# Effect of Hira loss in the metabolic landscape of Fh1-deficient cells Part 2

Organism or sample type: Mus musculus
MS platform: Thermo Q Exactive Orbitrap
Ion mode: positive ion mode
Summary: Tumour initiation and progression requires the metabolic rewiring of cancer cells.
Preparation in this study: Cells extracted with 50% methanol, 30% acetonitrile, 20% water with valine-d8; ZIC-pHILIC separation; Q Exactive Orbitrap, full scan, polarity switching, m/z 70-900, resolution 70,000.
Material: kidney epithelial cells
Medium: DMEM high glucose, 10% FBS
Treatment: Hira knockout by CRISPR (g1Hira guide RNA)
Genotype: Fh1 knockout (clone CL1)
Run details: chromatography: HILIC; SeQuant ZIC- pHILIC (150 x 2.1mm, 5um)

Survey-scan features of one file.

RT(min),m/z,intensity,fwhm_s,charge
1.80,194.085,6.5e6,29,1
1.84,212.095,1.0e8,29,1
1.86,234.077,5.5e6,38,-
1.86,146.165,2.2e6,25,1
1.91,104.071,5.0e6,9,-
1.93,185.128,1.5e6,45,1
2.12,170.081,5.8e6,9,-
2.18,123.055,1.0e7,33,1
2.22,170.081,7.3e6,21,-
2.58,124.087,2.7e7,8,1
2.60,496.340,2.1e6,7,1
2.60,144.982,1.6e6,14,-
2.62,176.074,2.8e7,5,1
2.62,239.139,1.4e7,6,1
2.62,134.081,6.7e6,5,1
2.62,202.180,2.1e6,5,-
2.64,123.055,6.8e7,5,1
2.64,162.058,6.3e7,5,-
2.64,298.097,5.6e7,5,1
2.64,185.097,1.6e7,4,1
2.64,326.378,1.3e7,5,1
2.64,110.065,1.2e7,4,1
2.64,148.043,1.2e7,5,-
2.64,406.202,1.2e7,9,1
2.64,118.086,1.1e7,5,1
2.64,355.063,9.3e6,4,1
2.64,144.066,6.2e6,5,-
2.64,189.123,5.9e6,4,-
2.64,332.331,4.3e6,8,1
2.64,160.043,3.2e6,5,-
2.64,228.123,2.8e6,5,-
2.64,136.062,2.6e6,5,-
2.64,253.128,1.8e6,4,-
2.64,167.093,1.6e6,4,-
2.64,219.134,1.6e6,6,-
2.64,260.185,1.5e6,4,-
2.64,314.180,1.4e6,5,-
2.66,146.027,1.0e8,5,1
2.66,100.022,4.9e6,5,-
2.66,209.102,2.6e6,5,1
2.66,246.170,2.4e6,5,-
2.68,152.071,2.3e7,4,1
2.68,304.300,4.7e6,21,1
2.68,271.074,2.6e6,5,1
2.70,170.081,3.2e8,6,1
2.70,150.112,6.1e6,9,1
2.70,134.060,4.0e6,6,1
2.81,232.154,2.3e7,9,1
2.85,130.050,1.5e6,10,1
2.96,104.071,3.5e6,40,1
3.00,220.118,2.2e8,11,1
3.00,242.100,2.2e7,11,1
3.00,202.107,3.7e6,11,1
3.00,461.210,3.3e6,11,1
3.02,134.027,5.7e6,13,1
3.23,198.087,1.0e7,11,1
3.25,173.128,1.5e6,20,1
3.27,136.062,1.8e7,10,1
3.32,210.134,2.6e7,13,1
3.36,115.069,3.0e6,5,-
3.36,218.139,1.6e6,14,1
3.44,114.066,1.1e8,11,1
3.44,227.125,7.9e6,9,1
3.44,115.069,5.0e6,9,1
3.44,325.154,3.3e6,13,1
3.52,103.054,1.9e6,5,-
3.52,132.102,1.5e6,8,-
3.55,141.066,1.8e6,15,1
3.57,104.071,2.7e6,13,-
3.57,118.065,2.1e6,5,-
3.59,149.060,2.2e6,5,-
3.61,103.054,1.4e7,6,-
3.61,132.102,2.3e6,6,-
3.63,166.108,1.5e6,9,-
3.63,166.062,1.5e6,8,-
3.63,120.076,1.4e6,9,-
3.65,207.113,4.5e6,13,-
3.65,118.065,4.3e6,6,1
3.65,131.049,3.9e6,13,1
3.65,190.086,3.0e6,13,1
3.67,166.086,5.3e8,13,1
3.67,120.081,2.1e8,13,1
3.67,121.084,1.9e7,13,1
3.67,103.054,1.6e7,9,1
3.67,171.113,1.1e7,313,1
3.67,234.077,1.0e7,24,1
3.67,149.060,3.9e6,10,1
3.67,144.081,2.9e6,13,1
3.67,107.049,2.5e6,13,1
3.67,167.083,2.3e6,11,-
3.67,404.218,1.6e6,19,-
3.69,132.102,4.3e6,6,-
3.88,104.071,3.6e6,33,-
3.99,86.096,5.7e6,6,-
4.09,370.233,2.1e6,53,-
4.13,86.096,2.8e7,5,-
4.20,173.128,5.7e6,18,1
4.20,132.107,3.1e6,16,-
4.24,86.096,5.2e7,9,1
4.26,132.102,3.9e8,18,1
4.26,133.105,2.6e7,14,1
4.26,241.079,3.5e6,18,1
4.26,83.060,3.4e6,37,-
4.28,86.096,4.4e7,9,1
4.28,219.097,7.0e6,23,1
4.30,187.108,1.5e6,32,-
4.32,130.050,7.0e6,10,-
4.34,204.123,7.5e7,19,1
4.43,162.076,2.2e7,16,1
4.43,130.050,8.4e6,8,1
4.43,104.071,3.5e6,19,-
4.53,118.086,1.7e8,19,1
4.55,150.058,2.5e6,6,-
4.60,86.096,5.1e7,14,1
4.60,119.090,9.7e6,19,1
4.62,132.097,2.4e6,18,-
4.62,235.165,2.2e6,11,1
4.64,86.096,5.2e7,6,1
4.66,189.087,2.8e6,26,1
4.66,132.106,1.5e6,42,-
4.70,104.071,2.8e6,11,-
4.70,104.053,1.8e6,5,-
4.72,83.060,2.9e6,6,-
4.74,150.058,6.1e7,5,-
4.87,150.058,1.9e8,7,-
4.87,104.071,2.7e6,6,-
4.89,102.055,2.5e6,9,1
4.93,445.165,3.5e6,64,-
4.93,148.043,1.8e6,10,1
4.93,151.058,1.6e6,10,-
4.95,150.058,2.2e8,11,1
4.95,133.032,6.4e7,17,1
4.95,104.053,1.5e7,19,-
4.95,134.035,3.4e6,19,1
5.29,205.097,5.5e7,19,1
5.29,188.071,3.9e7,18,1
5.31,416.185,2.7e6,21,1
5.41,132.102,2.6e6,20,-
5.41,139.050,2.4e6,18,-
5.52,139.050,2.4e6,14,1
5.62,104.071,5.4e6,45,1
5.71,148.097,1.6e6,25,-
5.81,194.084,5.4e6,268,-
5.81,72.081,4.5e6,6,-
5.83,166.107,2.2e6,9,1
5.92,356.218,2.0e6,33,1
5.96,83.060,2.8e6,10,-
5.98,118.086,1.1e8,10,-
5.98,126.136,2.5e7,8,-
5.98,170.092,9.6e6,9,-
6.04,118.086,1.4e8,13,1
6.04,72.081,1.6e7,15,1
6.06,119.090,8.0e6,21,1
6.06,159.113,1.7e6,23,-
6.11,124.087,1.6e6,14,-
6.13,126.136,3.9e7,18,-
6.13,83.060,3.1e6,13,-
6.15,80.131,6.1e6,14,-
6.19,83.060,3.1e6,8,-
6.19,127.140,2.3e6,21,1
6.21,170.092,2.3e7,24,1
6.21,104.071,3.2e6,26,-
6.21,124.087,1.9e6,10,1
6.34,173.092,1.9e6,38,1
6.40,83.060,2.8e6,8,-
6.46,116.071,1.4e8,9,1
6.55,116.071,1.9e8,5,1
6.55,83.060,2.7e6,9,-
6.57,70.065,2.8e6,13,-
6.59,116.067,1.5e6,15,-
6.61,117.074,1.2e7,14,1
6.63,327.158,4.0e6,30,1
6.63,70.065,3.0e6,14,1
6.63,83.060,2.6e6,6,-
6.76,83.060,2.7e6,6,-
6.78,117.074,5.9e6,5,-
6.82,117.074,4.4e6,8,-
6.93,170.092,3.2e6,6,-
6.99,134.081,1.9e6,24,1
6.99,146.081,1.5e6,23,1
7.28,333.169,4.3e6,19,1
7.34,122.081,1.7e7,17,1
7.34,104.071,4.5e6,56,-
7.34,83.060,2.8e6,61,-
7.36,128.071,2.1e6,20,-
7.39,212.118,1.6e6,70,-
7.41,234.077,8.8e6,35,-
7.41,123.044,5.1e6,9,-
7.41,170.092,4.1e6,45,-
7.41,102.128,3.0e6,19,1
7.47,214.091,6.0e6,55,-
7.47,190.107,2.0e6,192,-
7.49,166.058,2.5e6,11,-
7.55,123.044,8.1e6,9,-
7.57,162.112,5.3e7,25,1
7.61,122.081,3.3e6,10,-
7.63,119.049,5.0e6,27,1
7.63,137.079,2.8e6,30,-
7.63,223.107,1.9e6,30,-
7.65,123.044,9.5e6,11,1
